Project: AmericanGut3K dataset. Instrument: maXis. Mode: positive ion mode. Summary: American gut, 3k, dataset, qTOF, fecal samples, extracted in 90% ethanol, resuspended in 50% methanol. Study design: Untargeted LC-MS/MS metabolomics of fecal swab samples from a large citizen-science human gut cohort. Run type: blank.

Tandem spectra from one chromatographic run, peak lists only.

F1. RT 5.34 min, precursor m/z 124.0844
m/z 83.0584:6 113.9604:6 124.0857:100

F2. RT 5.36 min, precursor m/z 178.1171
m/z 91.0518:37 92.0508:42 97.0723:38 102.9665:28 117.0660:32 119.0478:100 120.0518:39 122.0607:38 133.0870:29 159.0084:29

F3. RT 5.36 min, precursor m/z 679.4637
m/z 82.0261:3 101.0643:2 112.9912:2 174.1306:2 230.9206:2 260.9811:2 279.0204:2 279.1863:2 279.9238:3 341.1203:2 349.2541:2 353.2787:2 356.9840:2 385.8567:2 389.2098:3 447.2800:2 475.0039:2 501.8981:2 545.3856:2 623.0176:2 653.3696:2 679.4620:100

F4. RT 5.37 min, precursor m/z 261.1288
m/z 199.1859:8 216.1069:6 246.0562:12 261.1294:100

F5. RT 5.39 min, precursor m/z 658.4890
m/z 97.0656:8 101.0930:11 117.0895:100 136.1073:7 175.1325:57 204.1537:7 233.1730:37 234.1678:10 243.2949:8 276.1848:7 291.2165:24 309.2071:7 309.2316:8 349.2558:7 350.2404:8 407.2739:7 407.3147:7 408.3058:7 484.9895:7 485.3649:6 541.8294:8 594.0261:7

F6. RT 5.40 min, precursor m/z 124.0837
m/z 83.0598:3 113.9617:6 124.0849:100

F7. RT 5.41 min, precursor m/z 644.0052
m/z 168.0339:48 257.9736:44 269.1365:38 287.9435:44 299.0307:38 326.9053:42 340.4154:35 369.2243:35 402.8138:35 412.1568:42 429.8792:37 460.1843:35 497.2122:44 498.9036:48 558.1985:37 574.8200:48 577.2241:98 590.0380:38 602.0272:40 612.5446:100 622.0389:44 640.8698:37

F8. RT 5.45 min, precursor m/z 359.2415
m/z 82.9209:100 95.0175:85 95.0860:59 190.1369:74 199.1103:67 203.1107:46 247.2439:69 248.1197:41 257.2039:41 287.2774:59 297.8856:56 301.2016:51 305.9857:62 307.2412:46 317.0328:95 317.9377:49 323.2473:46 341.2444:69

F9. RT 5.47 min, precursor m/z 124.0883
m/z 113.9646:4 124.0856:100

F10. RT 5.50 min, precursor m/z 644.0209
m/z 124.9958:69 175.0366:100 249.0202:44 273.1742:79 284.9034:54 287.1148:65 314.9594:37 432.1596:73 445.0003:37 502.0353:58 522.0034:75 528.9854:52 539.2325:60 554.8458:62 599.0981:56 617.9515:54

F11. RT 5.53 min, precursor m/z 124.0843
m/z 99.9452:5 113.9610:8 124.0858:100

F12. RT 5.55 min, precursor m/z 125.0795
m/z 84.9589:100

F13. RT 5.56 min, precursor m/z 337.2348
m/z 131.9303:4 174.9874:6 195.0277:4 220.1458:4 264.1024:3 293.2486:3 320.2623:4 330.7889:4 335.2165:9 335.3064:4 337.2336:100

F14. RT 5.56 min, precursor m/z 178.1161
m/z 91.0560:92 116.0015:15 119.0498:100 133.0625:17 151.1429:17 154.9411:27 156.9753:16 166.0477:38

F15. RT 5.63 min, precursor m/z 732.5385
m/z 99.0798:6 117.0910:14 131.0704:16 173.0954:8 175.1290:8 206.0235:6 233.1790:19 291.2106:12 307.0510:6 358.1521:6 452.2252:7 460.0055:7 600.0093:6 615.0001:5 646.0131:5 672.7409:5 674.3924:7 690.1473:13 694.8832:8 715.5237:15 716.4993:12 732.5427:100

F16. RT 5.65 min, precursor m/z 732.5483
m/z 115.0737:13 116.0769:17 117.0895:27 185.0978:11 189.0453:12 245.1420:11 289.0675:13 291.2160:10 349.2638:14 375.2477:14 407.1699:13 445.9858:13 491.1271:20 514.0242:10 563.3675:12 568.5514:10 582.4263:9 597.0035:10 679.0584:11 709.1879:10 715.5418:15 732.5510:100

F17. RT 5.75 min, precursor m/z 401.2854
m/z 133.0850:4 133.9693:13 264.0397:6 274.9416:4 283.2576:5 285.9529:4 300.1712:4 311.1976:8 312.3302:4 317.0042:5 318.9763:5 322.0441:4 329.9557:6 346.9901:13 366.2774:4 367.0029:13 377.0036:6 377.9955:4 381.8609:4 387.0038:6 388.0139:5 401.2860:100

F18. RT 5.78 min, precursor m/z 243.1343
m/z 125.0306:9 126.0286:6 135.0806:7 144.1043:5 162.1030:7 187.9030:7 198.0084:10 243.1337:100

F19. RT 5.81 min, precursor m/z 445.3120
m/z 80.9466:7 120.9673:7 137.0959:8 218.0465:11 301.1050:14 317.0096:9 327.1852:8 329.8362:8 347.1995:9 360.1971:7 392.8500:11 397.7685:6 399.2009:8 403.7664:8 407.0979:6 443.1704:8 443.2255:11 445.3117:100

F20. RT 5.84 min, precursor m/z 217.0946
m/z 215.9499:10 216.1041:5 217.0748:9 217.1048:100 217.1577:8

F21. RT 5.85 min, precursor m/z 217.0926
m/z 173.1070:100 175.1032:55 176.1314:100 183.9979:52 201.8646:50 207.1883:62

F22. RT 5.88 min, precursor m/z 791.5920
m/z 117.0914:100 140.9097:28 165.0223:25 168.0359:22 175.1363:27 183.9092:28 224.0224:21 251.1899:22 289.1959:20 308.8658:26 344.0149:25 349.2634:24 425.3236:20 477.0986:22 489.2344:24 505.3245:22 622.0482:30 651.7102:22 735.0574:28 773.5472:41 787.1869:28 791.5973:88

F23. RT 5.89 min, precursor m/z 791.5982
m/z 101.0575:22 115.0757:27 117.0892:24 157.1160:16 185.1681:32 232.0741:19 274.9939:24 292.2175:17 381.2184:20 395.9634:25 409.0839:21 433.2933:19 524.7910:16 528.9646:15 542.9073:28 583.6663:19 585.9645:18 621.0844:24 644.0250:45 724.6871:17 752.9770:17 791.5936:100

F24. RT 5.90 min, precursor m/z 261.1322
m/z 98.0709:10 202.0641:6 261.1317:100

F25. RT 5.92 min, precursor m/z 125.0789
m/z 84.0415:100

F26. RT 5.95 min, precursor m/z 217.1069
m/z 125.0326:4 175.0992:7 176.9493:5 176.9836:10 217.1048:100

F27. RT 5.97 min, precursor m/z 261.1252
m/z 123.0473:85 173.9631:46 199.9322:100 235.1625:80

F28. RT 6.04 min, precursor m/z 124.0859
m/z 99.9552:4 124.0863:100

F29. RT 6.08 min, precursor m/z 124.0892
m/z 123.0927:11 123.8255:6 124.0337:16 124.0872:100

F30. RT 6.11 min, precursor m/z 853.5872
m/z 129.1037:2 175.1332:4 213.1086:2 233.0764:3 234.0375:3 257.9293:3 279.1635:3 357.2024:4 414.9424:4 416.7972:2 428.2552:3 430.9674:3 491.2380:2 534.3275:2 555.6094:2 696.3450:3 740.3908:2 792.3109:2 809.0242:2 849.6328:5 850.6385:5 853.5867:100

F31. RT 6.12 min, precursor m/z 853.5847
m/z 99.0819:3 259.1027:2 285.1420:2 384.0364:1 385.8041:1 389.2497:1 419.2566:1 486.9747:2 487.3280:1 525.8156:2 544.0092:1 577.0251:2 602.6837:3 613.7087:1 662.8439:2 802.7679:1 817.1047:1 823.5523:2 832.6287:1 849.6379:4 850.6472:4 853.5908:100

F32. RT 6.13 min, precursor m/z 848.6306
m/z 117.0911:14 233.1684:14 294.8685:15 349.2628:22 367.1226:10 427.7849:11 443.1310:9 449.8837:30 457.1685:17 491.3489:9 553.2297:9 565.0129:11 625.1877:10 706.9604:9 843.9120:9 846.3914:11 848.6215:100

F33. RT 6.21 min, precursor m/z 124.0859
m/z 99.9422:3 124.0860:100

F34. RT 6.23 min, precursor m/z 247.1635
m/z 124.0874:100 125.0882:6 135.0798:10 141.9930:13 146.9573:8 148.0841:8 163.0583:8 216.9596:12 243.1637:7 247.1672:31

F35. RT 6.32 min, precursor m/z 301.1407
m/z 137.1280:6 143.1333:8 201.1384:6 201.1632:8 264.2420:5 265.2418:5 275.0320:5 283.1792:7 283.9999:9 299.1205:10 301.1372:100

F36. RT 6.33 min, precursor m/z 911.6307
m/z 99.0685:6 169.9943:4 204.9085:8 228.1999:7 258.8909:6 272.9464:8 337.0701:5 369.1588:7 446.2874:6 526.1578:7 579.1406:6 626.3823:5 644.8740:7 727.2141:4 862.1788:5 871.0148:5 893.3701:9 907.6722:5 909.1782:6 911.6337:100

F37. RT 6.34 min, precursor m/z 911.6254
m/z 100.9480:4 145.0040:3 234.9209:4 278.0544:4 472.9994:3 521.2133:5 532.0248:3 561.3843:6 625.3096:3 632.1230:3 656.4001:3 731.2025:3 760.8724:3 762.9816:5 795.0590:3 886.9304:3 892.5329:4 900.8979:3 901.8843:4 907.6680:5 908.6929:6 911.6328:100

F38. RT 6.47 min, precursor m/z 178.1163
m/z 91.0548:100 92.0576:36 119.0450:33 125.9627:51 134.0706:49 136.0838:55 160.0617:31 163.0713:34

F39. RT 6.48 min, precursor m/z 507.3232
m/z 152.0042:7 205.0071:7 208.8739:5 328.0924:6 332.7948:10 372.7775:6 376.8633:6 477.7355:15 503.3627:11 505.2771:9 505.3435:6 507.3292:100

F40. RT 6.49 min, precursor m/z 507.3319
m/z 81.0316:8 97.0693:4 133.1011:8 148.9789:4 156.9688:5 179.0102:6 202.8652:5 247.1626:5 262.1047:5 271.2469:5 273.1759:6 371.1846:5 423.2602:8 437.9408:6 470.0387:5 470.2350:5 481.8148:4 504.1855:5 505.2718:10 505.3353:9 505.4575:5 507.3286:100

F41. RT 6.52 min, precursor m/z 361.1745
m/z 95.0160:44 133.0300:35 145.0811:33 149.1326:56 165.0760:40 226.9515:40 232.8402:37 238.0241:63 251.2299:46 252.2424:37 267.2386:54 269.2523:37 287.1848:28 301.2761:49 324.2380:33 327.2748:100 331.1643:47 341.2670:61 344.2624:44 359.1999:81 359.2639:67

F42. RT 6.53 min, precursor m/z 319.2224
m/z 95.0793:8 139.0578:6 164.9195:10 172.0070:6 179.0936:7 206.1611:6 208.0435:8 213.1112:9 241.0170:11 267.2655:8 271.2390:5 317.1213:6 319.2249:100

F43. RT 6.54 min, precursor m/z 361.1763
m/z 81.0756:3 95.0521:6 109.0303:6 131.0014:6 133.0265:4 136.0809:4 166.0972:4 199.0717:4 203.1117:4 255.2362:5 327.2702:9 339.8934:5 342.2511:4 359.2142:7 359.2556:12 361.1744:100

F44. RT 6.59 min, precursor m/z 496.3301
m/z 81.0292:8 133.0863:12 175.1332:8 176.1443:15 202.8850:8 217.1225:8 219.8781:7 220.0103:6 273.1926:21 291.2182:6 302.0238:7 308.9934:6 319.0523:9 351.0012:6 361.8154:9 365.1796:8 373.2506:6 374.4031:10 383.2634:13 413.9803:6 429.7603:7 496.3328:100

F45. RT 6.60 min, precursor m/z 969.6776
m/z 118.0948:6 133.0981:6 164.9306:7 287.2017:6 291.2081:5 383.1498:5 509.0224:5 530.0601:11 594.9473:6 595.3242:6 627.8063:6 699.0001:5 705.0890:6 724.4825:5 725.8261:8 736.3446:7 910.4576:5 953.5584:5 963.4686:5 965.6504:5 965.7348:6 969.6721:100

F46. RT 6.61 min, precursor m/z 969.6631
m/z 146.0499:6 169.0338:6 183.1017:7 192.9445:10 248.0011:5 249.1059:5 307.0628:9 363.0074:6 369.8755:9 372.1551:5 373.0326:8 424.7820:7 697.7988:6 905.1727:6 965.7229:11 969.6653:100

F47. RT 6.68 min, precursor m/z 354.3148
m/z 77.0084:11 95.0140:10 99.0814:8 101.0403:7 107.0552:8 147.0837:12 155.1204:7 211.0513:6 222.1169:7 243.1467:8 245.2248:8 271.2076:7 283.8333:6 284.8471:7 295.2804:12 313.2960:24 315.2913:14 331.3011:100 331.9188:8 332.3040:23 349.3162:14 352.3734:8

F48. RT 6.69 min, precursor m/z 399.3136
m/z 82.9430:64 95.0874:64 124.0812:85 175.0160:52 179.0786:55 194.1249:55 332.8302:58 339.1940:67 352.8141:94 357.8273:73 361.1116:58 377.0001:48 378.9920:58 397.2810:100

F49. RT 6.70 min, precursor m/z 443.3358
m/z 174.9984:6 248.9643:6 251.1302:5 259.0052:6 285.0814:7 331.1608:5 340.2528:4 354.1853:6 439.0760:5 441.2563:5 443.3338:100

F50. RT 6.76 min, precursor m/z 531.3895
m/z 133.0838:3 165.0179:4 199.2114:5 221.9998:4 264.9203:5 267.1380:4 288.9447:4 300.8423:3 376.8179:3 387.0319:4 446.1894:5 458.3585:3 482.8304:3 511.3910:3 519.7629:3 524.9430:4 526.1281:6 528.3995:6 528.5110:4 528.8478:4 529.3688:3 531.3860:100

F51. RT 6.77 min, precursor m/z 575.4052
m/z 218.0654:5 218.1470:5 221.1336:5 242.2894:9 264.0031:4 264.0260:5 283.2648:5 286.7114:7 288.8638:4 319.2201:4 436.8547:5 545.3688:4 555.3231:5 555.4379:4 561.4238:6 572.0602:7 575.4138:100

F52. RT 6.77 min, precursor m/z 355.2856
m/z 75.0211:6 77.0003:6 95.0137:4 99.0636:5 108.0506:5 113.0761:4 117.0737:10 131.0841:7 133.1023:6 135.0818:7 145.1043:6 147.0844:4 177.1376:10 214.0685:4 287.2603:4 299.1375:4 314.2888:3 315.9203:5 320.2455:5 331.2900:8 331.3275:8 355.2807:100

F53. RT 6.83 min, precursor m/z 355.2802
m/z 75.0247:4 76.0285:2 99.0599:3 107.0515:3 123.0572:2 123.1178:2 124.0868:4 131.0941:3 135.0831:3 199.9574:2 209.0607:2 230.1419:2 238.2266:2 255.2131:2 295.2725:3 313.2944:7 331.2992:14 332.3069:8 338.3503:2 342.1371:3 349.3149:2 355.2822:100

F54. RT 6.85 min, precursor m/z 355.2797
m/z 75.0232:6 77.0066:3 85.0466:3 89.0400:4 95.0168:9 115.0537:3 147.0822:7 208.8633:5 211.0436:4 267.1657:4 277.2276:4 279.2672:6 297.0555:7 313.2890:5 314.2949:7 315.2870:4 329.2697:5 329.2921:6 331.3011:39 332.2991:11 353.1866:4 355.2821:100

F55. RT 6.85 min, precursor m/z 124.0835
m/z 83.0610:2 124.0860:100

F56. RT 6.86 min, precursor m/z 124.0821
m/z 83.0607:100 96.0520:50 113.9628:52 116.9740:41

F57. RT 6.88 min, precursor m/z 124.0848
m/z 94.0633:2 124.0864:100

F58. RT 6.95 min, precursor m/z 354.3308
m/z 75.0290:9 77.0047:18 113.0767:8 117.0724:23 131.0842:7 132.0886:8 148.0863:8 149.0983:7 153.0966:10 161.1025:8 181.0893:9 190.0637:7 313.2875:38 314.3385:7 326.7530:10 330.2963:13 331.3041:100 332.2996:21 333.3091:8 338.2939:11 349.3109:15 352.1982:7

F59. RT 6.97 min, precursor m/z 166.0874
m/z 83.0606:16 124.0869:100 125.0828:8 126.0659:10 148.0869:37

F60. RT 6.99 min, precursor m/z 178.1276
m/z 119.0494:100 121.0670:27 125.9650:20 131.9761:24 135.0633:30 138.1000:25

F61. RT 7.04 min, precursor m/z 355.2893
m/z 117.0713:8 131.0873:24 145.1030:13 147.0807:17 149.0963:19 179.0272:7 189.0510:9 211.0464:8 213.9894:13 222.8513:10 272.1527:7 289.9463:8 309.1299:7 313.2038:7 313.2895:30 314.2995:10 331.3029:100 332.3020:57 337.0902:12 338.3387:7 353.2534:7 353.2833:11

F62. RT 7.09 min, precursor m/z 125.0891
m/z 84.0431:66 107.0588:100 123.0953:66

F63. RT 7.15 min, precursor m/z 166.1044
m/z 107.0612:6 123.0926:4 124.0856:100 125.0665:8 125.0853:10 151.0522:5
